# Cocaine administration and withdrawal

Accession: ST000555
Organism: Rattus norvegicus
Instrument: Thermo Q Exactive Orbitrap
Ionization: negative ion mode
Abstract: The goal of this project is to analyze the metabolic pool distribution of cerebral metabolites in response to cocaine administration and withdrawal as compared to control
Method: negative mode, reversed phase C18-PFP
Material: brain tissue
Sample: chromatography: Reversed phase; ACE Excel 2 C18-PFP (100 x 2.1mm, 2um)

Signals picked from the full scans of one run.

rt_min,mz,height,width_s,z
0.60,153.0,1.3e4,3,-
0.60,199.1,1.2e4,3,-
0.60,419.9,7.3e3,2,-
0.61,430.2,5.1e4,2,-
0.61,188.1,4.5e4,2,-
0.61,582.7,3.8e4,2,-
0.61,531.8,3.0e4,2,-
0.61,634.0,2.1e4,2,1
0.61,515.7,1.9e4,4,-
0.61,453.7,1.4e4,2,-
0.61,230.1,1.4e4,2,-
0.61,605.5,1.2e4,1,-
0.61,477.6,1.1e4,2,-
0.61,714.7,7.5e3,3,-
0.61,209.1,6.3e3,3,-
0.61,657.0,6.2e3,2,-
0.61,992.9,6.2e3,3,-
0.62,241.1,3.7e4,2,-
0.62,140.0,3.7e4,2,1
0.62,238.0,3.2e4,2,-
0.62,406.0,2.6e4,2,-
0.62,254.1,2.5e4,2,-
0.62,427.0,2.3e4,2,-
0.62,157.0,1.9e4,2,-
0.62,318.0,1.7e4,2,-
0.62,613.7,1.4e4,2,-
0.62,222.0,1.0e4,2,-
0.62,203.2,9.1e3,3,-
0.62,535.0,5.9e3,2,-
0.62,257.1,4.6e4,2,-
0.62,193.0,4.5e4,2,-
0.62,160.1,4.1e4,2,-
0.62,159.0,3.7e4,2,-
0.62,369.2,2.7e4,2,-
0.62,339.1,2.4e4,6,1
0.62,475.8,2.4e4,4,-
0.62,190.0,2.3e4,2,-
0.62,328.9,2.2e4,4,-
0.62,623.0,2.0e4,2,-
0.62,415.1,1.2e4,2,-
0.62,264.0,1.1e4,2,-
0.62,154.1,1.1e4,2,-
0.62,113.1,1.0e4,2,-
0.62,191.1,8.5e3,2,-
0.62,381.0,6.6e3,2,-
0.63,391.9,4.6e4,2,-
0.63,207.1,2.9e4,2,-
0.63,309.1,2.3e4,2,-
0.63,565.2,1.9e4,2,-
0.63,225.1,8.7e3,2,-
0.64,315.0,4.6e4,2,-
0.64,253.1,2.7e4,4,-
0.64,204.0,2.5e4,2,-
0.65,271.1,4.0e4,2,-
0.65,266.2,3.6e4,2,-
0.65,454.9,2.4e4,2,-
0.65,413.0,2.4e4,4,-
0.65,361.0,4.9e4,3,-
0.65,228.9,4.8e4,2,-
0.65,224.0,4.5e4,3,-
0.65,183.0,4.4e4,2,-
0.65,606.1,4.3e4,3,1
0.65,251.0,4.3e4,4,-
0.65,208.0,4.2e4,3,-
0.65,189.1,4.2e4,2,-
0.65,329.8,4.1e4,1,-
0.65,541.7,4.1e4,2,1
0.65,272.0,4.0e4,2,-
0.65,352.0,3.5e4,4,-
0.65,457.8,3.4e4,4,-
0.65,201.0,3.4e4,5,-
0.65,388.9,3.3e4,4,-
0.65,320.0,3.3e4,3,-
0.65,272.9,3.3e4,2,-
0.65,377.1,3.0e4,2,-
0.65,761.7,2.9e4,1,-
0.65,451.8,2.9e4,5,-
0.65,292.0,2.9e4,3,-
0.65,217.1,2.8e4,3,-
0.65,500.9,2.7e4,3,-
0.65,822.7,2.7e4,2,-
0.65,726.8,2.6e4,3,-
0.65,575.9,2.4e4,3,-
0.65,899.8,2.4e4,5,-
0.65,416.8,2.3e4,3,-
0.65,198.0,2.3e4,4,-
0.65,531.8,2.3e4,3,-
0.65,676.9,2.2e4,3,-
0.65,594.8,2.1e4,3,-
0.65,459.0,2.1e4,3,-
0.65,384.0,2.1e4,2,-
0.65,598.1,2.1e4,5,-
0.65,296.1,2.0e4,4,-
0.65,916.6,2.0e4,2,-
0.65,538.9,1.9e4,2,-
0.65,696.6,1.9e4,2,-
0.65,787.0,1.9e4,2,-
0.65,853.2,1.8e4,2,-
0.65,485.6,1.8e4,4,-
0.65,205.0,1.8e4,4,-
0.65,730.8,1.8e4,3,-
0.65,746.4,1.7e4,3,-
0.65,295.0,1.7e4,2,-
0.65,479.9,1.7e4,2,-
0.65,778.9,1.7e4,2,-
0.65,763.0,1.6e4,3,-
0.65,447.9,1.6e4,2,-
0.65,294.0,1.6e4,4,-
0.65,578.7,1.6e4,4,-
0.65,540.0,1.4e4,4,-
0.65,997.7,1.4e4,2,-
0.65,380.0,1.3e4,5,-
0.65,493.9,1.3e4,3,-
0.66,188.1,5.4e4,3,-
0.66,267.1,4.8e4,4,-
0.66,466.7,4.6e4,3,-
0.66,283.0,4.5e4,3,-
0.66,445.5,4.3e4,3,-
0.66,429.1,4.0e4,4,-
0.66,482.8,3.9e4,2,1
0.66,172.1,3.9e4,2,-
0.66,692.7,3.8e4,3,1
0.66,451.0,3.6e4,2,-
0.66,488.7,3.6e4,3,-
0.66,894.5,3.5e4,3,-
0.66,563.7,3.5e4,2,-
0.66,407.1,3.4e4,3,-
0.66,820.7,3.3e4,2,-
0.66,667.9,3.3e4,3,-
0.66,525.9,3.1e4,3,-
0.66,818.2,3.0e4,2,-
0.66,717.8,2.9e4,4,1
0.66,966.4,2.9e4,3,-
0.66,867.7,2.9e4,2,-
0.66,448.9,2.9e4,2,-
0.66,836.9,2.8e4,3,1
0.66,282.1,2.8e4,4,-
0.66,874.9,2.8e4,2,-
0.66,865.2,2.7e4,4,-
0.66,866.7,2.7e4,2,-
0.66,780.3,2.7e4,4,-
0.66,465.0,2.7e4,2,-
0.66,413.9,2.7e4,3,-
0.66,669.9,2.6e4,2,-
0.66,956.8,2.6e4,2,-
0.66,598.9,2.6e4,3,-
0.66,929.9,2.5e4,3,-
0.66,757.7,2.5e4,4,-
0.66,678.8,2.5e4,3,1
0.66,817.6,2.5e4,3,-
0.66,665.9,2.5e4,3,-
0.66,716.7,2.4e4,3,-
0.66,923.7,2.4e4,4,-
0.66,708.6,2.4e4,1,-
0.66,951.6,2.4e4,2,-
0.66,711.6,2.4e4,2,-
0.66,557.6,2.4e4,3,-
0.66,573.9,2.4e4,3,-
0.66,513.7,2.3e4,2,-
0.66,774.8,2.3e4,2,-
0.66,793.9,2.3e4,2,-
0.66,788.0,2.3e4,3,-
0.66,595.9,2.2e4,4,-
0.66,324.0,2.2e4,2,-
0.66,858.8,2.2e4,3,-
0.66,504.0,2.2e4,4,-
0.66,589.9,2.2e4,3,-
0.66,211.1,2.2e4,4,-
0.66,869.6,2.2e4,2,-
0.66,848.4,2.2e4,3,-
0.66,904.8,2.1e4,2,-
0.66,971.1,2.1e4,1,-
0.66,617.9,2.1e4,3,-
0.66,921.5,2.1e4,4,-
0.66,960.8,2.1e4,3,-
0.66,473.6,2.1e4,3,-
0.66,630.0,2.1e4,4,-
0.66,738.3,2.0e4,2,-
0.66,348.0,2.0e4,5,-
0.66,833.6,2.0e4,3,-
0.66,677.8,2.0e4,2,-
0.66,654.5,2.0e4,3,-
0.66,661.0,2.0e4,2,-
0.66,410.6,2.0e4,2,-
0.66,683.9,2.0e4,2,-
0.66,494.9,1.9e4,3,-
0.66,321.0,1.9e4,4,-
0.66,516.8,1.9e4,2,-
0.66,977.8,1.9e4,3,-
0.66,529.8,1.9e4,4,-
0.66,498.8,1.9e4,2,-
0.66,572.1,1.9e4,4,-
0.66,615.8,1.9e4,4,-
0.66,649.8,1.9e4,4,-
0.66,673.8,1.9e4,2,-
0.66,592.7,1.8e4,2,-
0.66,567.1,1.8e4,5,-
0.66,632.8,1.8e4,3,-
0.66,706.0,1.8e4,4,1
0.66,638.7,1.7e4,4,-
